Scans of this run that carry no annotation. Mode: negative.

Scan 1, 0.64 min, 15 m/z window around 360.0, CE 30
58.4:7 91.8:14 103.0:14 105.0:12 119.0:25 121.0:8 127.4:7 131.0:21 133.0:14 147.0:100 149.0:8 151.0:8 159.0:12 175.0:38 177.0:14 178.9:9 179.0:10 196.9:18 205.0:27 206.9:34 232.9:14 234.9:13 235.0:8 236.9:40 250.9:13 252.9:9 264.9:30 278.9:50 279.9:12 280.9:14 280.9:10 306.9:56 307.9:10 308.9:12 326.9:23 334.9:50

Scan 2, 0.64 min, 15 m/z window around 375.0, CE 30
103.0:27 105.0:13 119.0:21 121.0:14 130.6:7 131.0:68 132.0:8 133.0:14 147.0:100 149.0:19 159.0:24 161.0:7 175.0:72 189.0:16 192.9:10 194.9:8 205.0:12 217.0:37 218.0:18 219.0:13 220.9:22 222.9:28 232.9:25 234.9:8 238.9:9 245.0:19 247.0:10 248.9:8 250.9:17 260.9:15 262.9:7 266.9:31 294.9:49 322.9:27 334.9:8 350.9:37

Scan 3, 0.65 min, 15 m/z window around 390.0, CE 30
91.8:6 103.0:30 105.0:9 108.1:4 119.0:18 121.0:8 131.0:44 132.0:4 133.0:17 147.0:100 149.0:7 159.0:13 161.0:4 164.9:6 175.0:91 177.0:6 192.9:4 205.0:26 206.0:5 206.9:9 220.9:8 232.9:67 233.9:9 234.9:13 248.9:14 250.9:6 260.9:35 261.9:5 262.9:10 276.9:14 278.9:12 306.9:5 308.9:4 334.9:9 362.9:4 382.9:5

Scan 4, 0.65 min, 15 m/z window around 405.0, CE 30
103.0:4 119.0:17 121.0:7 131.0:24 132.0:3 133.0:6 147.0:100 149.0:9 151.0:3 159.0:15 160.0:4 164.9:5 175.0:85 192.9:6 220.9:16 248.9:21 250.9:3 276.9:30 278.9:6 288.9:10 294.9:8 350.9:4

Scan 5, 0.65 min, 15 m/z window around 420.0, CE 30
103.0:4 119.0:10 131.0:23 133.0:4 147.0:98 159.0:14 161.0:3 175.0:100 176.0:3 220.9:4 288.9:5 301.0:3 304.9:14 338.9:4 356.9:6 366.9:6 394.9:5 418.9:3

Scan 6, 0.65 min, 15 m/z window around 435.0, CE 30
119.0:10 147.0:100 175.0:93 176.0:4 264.9:3 304.9:16 317.0:6 354.9:5 382.9:8 410.9:5 434.9:3

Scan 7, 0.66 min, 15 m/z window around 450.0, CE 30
60.8:5 63.3:5 76.5:6 103.0:8 110.4:6 119.0:40 131.0:14 147.0:100 175.0:57 189.0:10 213.2:7 426.9:8

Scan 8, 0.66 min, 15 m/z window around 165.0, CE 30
87.0:6 103.0:86 104.0:13 105.0:20 119.0:16 131.0:100 132.0:17 133.0:33 136.9:9 147.0:7 159.0:4

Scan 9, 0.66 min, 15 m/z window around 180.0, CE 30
119.0:55 147.0:100 175.0:6

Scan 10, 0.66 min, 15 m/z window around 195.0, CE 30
59.0:10 61.0:5 62.0:14 71.0:4 86.0:29 91.0:9 93.0:7 100.2:3 102.1:6 119.0:24 128.0:6 131.2:4 133.1:8 135.0:7 135.2:4 137.0:83 138.0:8 144.0:84 145.0:28 145.0:15 147.0:10 149.0:6 161.0:43 162.0:4 164.9:5 168.9:5 170.9:4 171.0:8 171.1:4 173.0:100 174.0:5 175.0:19 178.9:8 189.0:10 194.1:62 195.1:6

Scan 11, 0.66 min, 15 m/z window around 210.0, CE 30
88.0:17 119.0:6 119.0:6 135.0:7 144.0:5 146.1:13 147.0:4 153.0:15 155.0:4 161.0:3 163.0:10 163.0:5 177.0:6 181.0:100 182.0:19 183.0:19 187.0:17 189.0:10 209.0:6

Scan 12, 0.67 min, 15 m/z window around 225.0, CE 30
58.0:5 59.0:3 71.0:16 71.0:24 88.0:100 89.0:4 99.0:6 103.0:3 107.0:5 116.1:4 119.0:4 119.0:4 131.0:4 146.1:58 147.0:4 147.1:4 163.0:4 164.9:4 177.0:4 178.9:19 180.1:18 192.9:4 196.9:52 197.9:4 198.9:5 205.0:11 218.1:26 219.1:4 222.1:7 224.9:5

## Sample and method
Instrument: Thermo Q Exactive Orbitrap
Study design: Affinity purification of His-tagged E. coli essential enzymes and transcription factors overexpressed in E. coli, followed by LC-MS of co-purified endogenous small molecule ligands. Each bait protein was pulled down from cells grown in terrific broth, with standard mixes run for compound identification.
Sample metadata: run type: standard; method: negative ion mode, C18 reversed phase; material: small molecule standard mixes; pulldowngroup: standards; chromatography: Reversed phase; Thermo Hypersil GOLD aQ C18 (100 x 2.1mm,1.9um)
Title: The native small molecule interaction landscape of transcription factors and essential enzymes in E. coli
